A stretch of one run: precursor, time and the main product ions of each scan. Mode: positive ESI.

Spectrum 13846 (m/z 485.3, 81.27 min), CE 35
161.0 [7.8]; 174.8 [5.0]; 177.1 [5.4]; 209.2 [10.4]; 221.3 [5.0]; 223.2 [8.1]; 224.8 [6.1]; 227.6 [11.6]; 235.2 [6.1]; 237.0 [7.3];
239.0 [8.4]; 259.4 [8.1]; 298.2 [6.2]; 309.8 [8.9]; 342.2 [8.1]; 347.6 [30.6]; 352.4 [10.8]; 355.1 [6.9]; 359.6 [5.8]; 363.3 [6.5];
369.6 [9.3]; 381.2 [5.0]; 426.3 [11.7]; 428.2 [11.2]; 437.3 [14.8]; 444.9 [17.9]; 447.1 [22.2]; 450.3 [9.3]; 450.9 [7.3]; 455.1 [12.0];
462.6 [8.1]; 467.9 [100.0]; 468.6 [18.4]; 469.8 [29.4]; 472.1 [7.7]; 476.4 [18.2]

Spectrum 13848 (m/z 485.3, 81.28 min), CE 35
178.9 [8.7]; 191.0 [9.3]; 243.0 [6.1]; 253.0 [4.6]; 307.0 [4.0]; 313.3 [17.6]; 338.2 [4.3]; 339.4 [6.3]; 362.0 [5.8]; 393.0 [5.2];
438.6 [14.6]; 449.4 [40.5]; 458.3 [23.9]; 467.2 [100.0]; 468.4 [4.5]; 476.3 [8.9]

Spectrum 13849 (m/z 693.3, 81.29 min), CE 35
271.2 [17.4]; 335.5 [17.1]; 337.1 [35.8]; 412.8 [24.8]; 429.2 [15.5]; 435.7 [23.9]; 449.3 [16.5]; 455.2 [15.5]; 469.1 [13.0]; 491.2 [26.7];
497.2 [14.6]; 505.4 [65.8]; 516.3 [15.5]; 523.4 [41.6]; 531.4 [25.9]; 563.3 [24.6]; 569.8 [100.0]; 571.0 [95.8]; 573.2 [49.4]; 577.6 [23.3];
593.1 [52.4]; 594.6 [82.6]; 595.3 [21.2]; 595.9 [54.8]; 599.0 [24.7]; 604.7 [27.8]; 619.0 [13.0]; 623.6 [42.6]; 627.4 [16.3]; 631.3 [15.6];
635.3 [14.6]; 639.4 [13.8]; 647.3 [31.1]; 659.6 [27.8]; 674.2 [79.6]; 675.2 [76.1]

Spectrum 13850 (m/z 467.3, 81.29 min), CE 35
136.0 [5.4]; 168.9 [6.3]; 229.2 [16.2]; 311.3 [4.5]; 313.2 [5.4]; 326.2 [4.3]; 347.5 [6.1]; 353.3 [7.0]; 361.0 [4.5]; 366.3 [17.7];
388.0 [6.5]; 393.1 [7.7]; 394.2 [10.3]; 396.3 [6.3]; 397.0 [14.2]; 409.3 [9.4]; 421.3 [8.0]; 431.3 [5.0]; 435.5 [10.1]; 439.2 [4.1];
449.2 [100.0]; 449.8 [4.5]; 458.2 [5.4]; 465.2 [6.3]

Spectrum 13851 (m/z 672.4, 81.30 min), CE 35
212.4 [12.5]; 279.0 [11.7]; 314.3 [26.9]; 329.3 [10.8]; 331.0 [46.6]; 332.2 [100.0]; 347.3 [19.4]; 380.5 [16.8]; 400.4 [11.0]; 415.0 [18.2];
417.2 [15.0]; 419.5 [10.5]; 428.5 [8.3]; 452.4 [12.9]; 475.9 [10.0]; 493.1 [35.3]; 494.0 [18.2]; 513.1 [19.8]; 543.4 [9.7]; 544.4 [11.3];
580.5 [10.3]; 581.6 [16.4]; 585.5 [16.5]; 595.4 [18.7]; 599.2 [13.6]; 604.4 [23.5]; 608.6 [51.5]; 613.2 [14.8]; 617.3 [8.5]; 627.2 [12.7];
631.1 [9.7]; 637.1 [30.2]; 641.2 [53.8]; 642.9 [24.1]; 654.5 [15.2]; 655.5 [85.7]

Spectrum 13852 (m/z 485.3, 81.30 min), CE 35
149.1 [7.6]; 210.9 [22.3]; 214.2 [13.5]; 230.3 [10.5]; 234.1 [12.3]; 243.3 [7.0]; 248.1 [6.4]; 261.4 [7.0]; 262.4 [16.4]; 270.6 [14.7];
275.4 [9.0]; 314.5 [20.5]; 321.2 [6.4]; 334.6 [9.9]; 347.4 [53.1]; 356.2 [7.6]; 356.9 [5.8]; 367.1 [5.8]; 380.3 [21.9]; 391.1 [18.3];
396.3 [13.4]; 397.6 [16.5]; 399.9 [15.9]; 403.0 [27.2]; 412.0 [16.0]; 423.4 [14.7]; 437.2 [7.0]; 442.4 [7.0]; 443.4 [11.1]; 444.5 [50.3];
446.0 [17.7]; 450.2 [54.6]; 452.3 [15.5]; 459.4 [8.8]; 468.0 [100.0]; 469.0 [11.2]

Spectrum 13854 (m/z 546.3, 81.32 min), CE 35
314.2 [16.5]; 342.1 [29.1]; 399.3 [100.0]; 417.1 [50.9]; 471.2 [5.0]

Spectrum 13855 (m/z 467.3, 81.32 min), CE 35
313.4 [8.2]; 326.4 [15.0]; 337.4 [4.5]; 353.4 [4.9]; 366.4 [6.7]; 367.3 [4.2]; 393.4 [4.7]; 421.3 [8.6]; 449.3 [100.0]

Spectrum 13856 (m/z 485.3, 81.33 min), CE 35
147.0 [17.3]; 168.9 [4.9]; 185.9 [4.5]; 195.2 [8.7]; 217.3 [6.2]; 255.2 [4.9]; 266.3 [11.1]; 283.2 [9.6]; 288.2 [6.5]; 296.1 [9.2];
311.5 [4.5]; 315.2 [16.1]; 324.3 [4.9]; 333.4 [9.8]; 349.1 [6.2]; 366.1 [4.6]; 367.2 [10.7]; 386.9 [7.2]; 393.1 [13.1]; 412.8 [30.6];
419.4 [8.4]; 424.3 [7.2]; 431.3 [8.1]; 437.3 [4.6]; 440.1 [27.1]; 441.9 [14.9]; 443.5 [6.2]; 444.8 [27.8]; 450.2 [56.0]; 450.9 [4.9];
454.9 [4.5]; 458.4 [7.2]; 462.3 [6.5]; 468.1 [100.0]; 468.8 [5.5]; 469.5 [7.5]

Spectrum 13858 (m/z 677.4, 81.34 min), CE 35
515.3 [100.0]; 516.4 [16.1]

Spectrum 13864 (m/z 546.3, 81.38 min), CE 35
314.2 [14.3]; 342.2 [27.3]; 399.3 [100.0]; 417.1 [52.7]; 471.2 [6.8]

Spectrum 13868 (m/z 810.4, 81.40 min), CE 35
245.2 [8.1]; 247.2 [5.9]; 393.4 [10.4]; 439.3 [100.0]; 792.4 [7.8]

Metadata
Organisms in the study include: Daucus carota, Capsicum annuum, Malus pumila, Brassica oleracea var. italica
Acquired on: LTQ-FT (Thermo Fisher Scientific)
Run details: tissue: shoot; isolate: KDRI2022_SE62_KP013; organism: Spinacia oleracea
Title: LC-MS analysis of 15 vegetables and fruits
